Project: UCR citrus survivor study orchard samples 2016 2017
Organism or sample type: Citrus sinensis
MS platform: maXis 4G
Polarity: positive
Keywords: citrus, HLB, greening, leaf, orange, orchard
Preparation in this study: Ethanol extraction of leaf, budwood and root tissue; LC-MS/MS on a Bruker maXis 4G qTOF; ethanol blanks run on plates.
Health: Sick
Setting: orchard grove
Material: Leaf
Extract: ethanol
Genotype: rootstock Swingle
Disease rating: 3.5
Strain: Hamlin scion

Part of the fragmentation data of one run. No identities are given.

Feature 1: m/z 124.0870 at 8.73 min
123.0908	92
123.7299	47
124.0407	101
124.0873	999

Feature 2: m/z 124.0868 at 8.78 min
115.9674	58
124.0869	999

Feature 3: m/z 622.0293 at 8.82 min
209.9723	93
274.9246	68
301.0315	68
302.8268	71
397.0800	95
510.2535	73
540.0084	90
598.0345	115
619.4390	73
622.0286	999

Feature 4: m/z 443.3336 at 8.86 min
152.1009	62
190.0410	60
220.9520	107
261.1270	57
303.0845	57
348.7712	64
364.2368	64
399.6862	57
441.3255	72
443.3354	999

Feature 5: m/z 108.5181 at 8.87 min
87.0062	999
87.0648	198
88.0056	217
96.0095	462
97.0132	254

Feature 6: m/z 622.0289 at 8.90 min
232.9239	86
245.9379	101
250.9144	123
450.7642	101
485.1797	89
519.9343	101
540.0073	92
561.4478	92
602.8412	105
622.0359	999

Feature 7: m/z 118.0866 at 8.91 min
116.9719	34
117.0649	171
117.9702	74
118.0202	87
118.0869	999

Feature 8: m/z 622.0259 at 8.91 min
232.0923	99
337.1040	157
341.1281	113
393.9634	102
526.9033	121
539.9705	99
540.0114	102
607.2520	99
619.4305	99
622.0226	999

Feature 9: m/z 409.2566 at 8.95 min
130.9408	75
241.2149	150
257.1682	67
303.1740	88
308.8961	64
323.8679	72
337.8155	72
347.9312	77
389.3084	75
409.2539	999

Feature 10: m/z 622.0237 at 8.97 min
136.0798	75
169.1029	91
185.0057	72
229.9274	89
248.9238	99
274.9270	110
457.9940	86
477.9969	102
520.0233	102
622.0291	999

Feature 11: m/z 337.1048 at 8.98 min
125.0957	98
159.0072	85
200.1208	82
215.9232	85
226.8791	79
268.9626	79
294.8641	85
296.1211	82
335.2231	82
337.1088	999

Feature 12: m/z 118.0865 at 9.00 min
116.9740	217
117.0551	84
117.0742	70
117.9635	195
118.0862	999

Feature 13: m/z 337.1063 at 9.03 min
159.0501	100
168.0967	52
187.1497	65
265.0166	76
271.8992	76
304.1266	54
314.9285	60
330.8447	73
331.9231	60
337.1048	999

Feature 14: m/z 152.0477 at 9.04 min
151.0782	204
151.1196	88
152.0470	999
152.0860	81

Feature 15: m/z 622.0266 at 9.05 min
141.0888	101
250.9611	130
347.7118	180
372.9595	113
477.9931	285
479.9068	126
492.9094	113
524.9216	101
536.1052	97
622.0305	999

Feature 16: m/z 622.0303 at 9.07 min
85.0989	90
217.8525	109
337.1085	151
365.1230	96
475.9908	103
477.9910	112
539.9999	238
540.4443	135
576.0002	100
622.0286	999

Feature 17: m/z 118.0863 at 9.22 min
104.9333	50
118.0856	999

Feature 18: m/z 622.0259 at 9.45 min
247.9344	178
254.9318	104
274.9356	110
451.2181	107
465.2381	117
538.2712	120
565.2319	143
566.2471	204
585.3926	110
622.0293	999

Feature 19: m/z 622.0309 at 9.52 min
130.0375	115
160.0413	115
228.9113	156
287.9412	147
295.2290	205
302.1292	156
366.8845	123
367.9185	139
477.9930	123
622.0258	999

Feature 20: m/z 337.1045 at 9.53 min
147.9836	110
150.0064	105
159.9834	101
234.0219	122
252.0314	93
293.9015	101
311.0284	105
328.3356	114
335.1862	118
337.1078	999

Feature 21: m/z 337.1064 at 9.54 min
115.9656	49
152.0264	68
155.0131	68
158.9760	66
262.9058	72
283.0943	40
320.1164	42
327.1499	74
335.2906	47
337.1020	999

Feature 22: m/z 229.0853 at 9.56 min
97.1021	70
148.0847	59
149.0293	59
175.0413	75
185.0575	77
186.9552	102
187.0350	147
201.0944	127
214.1041	56
229.0882	999

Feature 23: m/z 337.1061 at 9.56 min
113.0383	73
177.0286	91
197.0473	61
231.7489	64
236.8710	82
263.8747	67
291.3523	73
297.0595	70
308.8534	79
337.1032	999

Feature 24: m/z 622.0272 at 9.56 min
121.0311	134
245.9353	102
267.9295	110
271.2203	138
275.1108	110
288.9273	106
349.9575	122
455.9832	193
565.8668	110
622.0244	999

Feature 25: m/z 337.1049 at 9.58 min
109.1004	150
140.9839	94
169.1193	120
174.9925	107
191.0057	99
205.0365	103
281.0785	94
315.1498	141
332.1606	137
337.1043	999

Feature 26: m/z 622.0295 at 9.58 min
174.9532	119
246.1939	100
248.9058	115
254.9209	115
260.0221	96
331.9602	115
385.9923	103
476.0044	103
540.0170	180
622.0297	999

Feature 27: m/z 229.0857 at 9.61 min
131.0549	135
146.0505	66
163.9598	94
173.0598	71
173.0962	66
186.9514	64
187.0413	69
189.0528	102
213.0533	122
229.0884	999

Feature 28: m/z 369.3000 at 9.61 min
80.9468	696
90.9792	636
127.1090	636
160.9632	818
275.8072	908
318.8931	727
340.3386	999
343.8619	818
358.7315	818
358.8474	696

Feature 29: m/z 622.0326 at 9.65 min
227.9807	86
265.2225	65
269.9333	86
274.9370	62
348.0100	69
370.3976	74
415.9694	116
479.0069	67
619.2568	69
622.0278	999

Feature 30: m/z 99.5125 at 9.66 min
78.9980	999
87.0062	812
88.0073	750
88.0227	843
89.9519	750
